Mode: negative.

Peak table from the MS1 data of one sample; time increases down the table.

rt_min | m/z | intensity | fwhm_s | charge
1.97 | 666.038 | 6.1e0 | 7 | -
2.01 | 102.950 | 2.1e1 | 4 | -
2.01 | 178.972 | 7.1e0 | 3 | -
2.01 | 1007.286 | 5.1e0 | 5 | -
2.02 | 145.925 | 5.1e0 | 10 | -
2.03 | 151.891 | 4.7e0 | 3 | -
2.05 | 613.144 | 1.0e1 | 4 | -
2.06 | 130.089 | 1.7e1 | 3 | -
2.06 | 649.094 | 6.1e0 | 5 | -
2.06 | 118.996 | 4.1e0 | 4 | -
2.07 | 183.012 | 2.0e1 | 5 | -
2.08 | 159.892 | 5.1e0 | 6 | -
2.08 | 100.934 | 3.0e0 | 3 | -
2.09 | 117.928 | 3.0e0 | 4 | -
2.09 | 136.865 | 3.0e0 | 2 | -
2.10 | 162.895 | 9.1e0 | 4 | -
2.10 | 103.921 | 9.0e0 | 4 | -
2.10 | 360.016 | 7.1e0 | 4 | -
2.10 | 178.977 | 6.1e0 | 4 | -
2.10 | 926.752 | 4.1e0 | 5 | -
2.10 | 452.043 | 4.1e0 | 3 | -
2.10 | 101.946 | 3.0e0 | 5 | -
2.10 | 926.229 | 3.0e0 | 4 | -
2.10 | 648.185 | 2.0e0 | 4 | -
2.11 | 152.896 | 1.6e1 | 7 | -
2.11 | 1323.434 | 2.8e1 | 3 | -
2.11 | 661.194 | 8.1e0 | 3 | -
2.11 | 132.874 | 3.0e0 | 5 | -
2.13 | 180.910 | 5.1e0 | 4 | -
2.14 | 134.866 | 1.0e1 | 8 | -
2.14 | 241.899 | 1.0e1 | 3 | -
2.14 | 101.946 | 3.0e0 | 5 | -
2.15 | 103.917 | 1.2e1 | 7 | -
2.15 | 663.053 | 5.1e0 | 4 | -
2.15 | 665.040 | 5.1e0 | 3 | -
2.15 | 112.986 | 5.1e0 | 3 | -
2.15 | 512.983 | 3.0e0 | 3 | -
2.16 | 563.083 | 2.0e0 | 3 | -
2.17 | 183.011 | 2.1e1 | 3 | -
2.17 | 118.993 | 6.1e0 | 5 | -
2.17 | 113.018 | 4.1e0 | 3 | -
2.19 | 156.889 | 5.1e0 | 2 | -
2.19 | 272.088 | 3.2e0 | 5 | -
2.20 | 101.027 | 3.0e0 | 6 | -
2.21 | 396.034 | 1.0e1 | 4 | -
2.21 | 351.045 | 7.0e0 | 4 | -
2.21 | 437.042 | 6.5e0 | 4 | -
2.22 | 102.948 | 1.8e1 | 8 | -
2.22 | 522.181 | 9.1e0 | 3 | -
2.22 | 145.927 | 5.1e0 | 3 | -
2.25 | 802.997 | 4.6e1 | 3 | -
2.25 | 689.083 | 3.1e1 | 6 | -
2.25 | 168.891 | 2.4e1 | 5 | -
2.26 | 635.952 | 4.6e1 | 6 | -
2.27 | 1157.095 | 5.0e1 | 4 | -
2.27 | 1269.052 | 2.4e1 | 5 | -
2.27 | 1184.064 | 4.9e1 | 4 | -
2.27 | 842.059 | 4.4e1 | 3 | -
2.27 | 1626.062 | 4.1e1 | 2 | -
2.27 | 455.997 | 4.1e1 | 4 | -
2.27 | 128.934 | 2.5e1 | 4 | -
2.27 | 1162.078 | 1.7e1 | 4 | -
2.27 | 1186.055 | 1.5e1 | 4 | -
2.27 | 894.973 | 1.1e1 | 4 | -
2.28 | 1253.026 | 5.2e1 | 3 | -
2.28 | 829.029 | 5.1e1 | 3 | -
2.28 | 1254.007 | 4.3e1 | 3 | -
2.28 | 373.428 | 4.0e1 | 3 | -
2.28 | 694.002 | 3.5e1 | 2 | -
2.28 | 101.024 | 3.5e1 | 4 | -
2.28 | 289.950 | 3.2e1 | 3 | -
2.28 | 762.107 | 2.5e1 | 4 | -
2.28 | 418.047 | 2.4e1 | 5 | -
2.28 | 1595.106 | 2.3e1 | 2 | -
2.28 | 191.994 | 2.3e1 | 5 | -
2.28 | 583.040 | 2.2e1 | 3 | -
2.28 | 870.101 | 1.8e1 | 3 | -
2.28 | 876.957 | 8.1e0 | 5 | -
2.29 | 897.967 | 4.9e1 | 6 | 1
2.29 | 176.002 | 4.1e1 | 5 | -
2.29 | 1184.031 | 3.9e1 | 5 | -
2.29 | 796.997 | 3.4e1 | 6 | -
2.29 | 178.985 | 3.3e1 | 4 | -
2.29 | 373.665 | 3.0e1 | 5 | -
2.29 | 847.021 | 2.4e1 | 4 | -
2.29 | 1159.121 | 2.0e1 | 5 | -
2.29 | 119.031 | 1.2e1 | 4 | -
2.30 | 794.002 | 4.6e1 | 5 | -
2.31 | 346.814 | 3.3e1 | 3 | -
2.32 | 720.042 | 4.8e1 | 5 | -
2.32 | 806.995 | 2.6e1 | 4 | -
2.32 | 183.015 | 1.8e1 | 3 | -
2.33 | 802.996 | 5.3e1 | 3 | -
2.33 | 345.907 | 4.2e1 | 3 | -
2.33 | 424.949 | 3.0e1 | 3 | -
2.33 | 523.920 | 1.0e1 | 4 | -
2.33 | 471.966 | 4.5e1 | 5 | -
2.33 | 466.968 | 2.5e1 | 2 | -
2.34 | 520.925 | 1.5e1 | 3 | -
2.34 | 565.054 | 9.1e0 | 4 | -
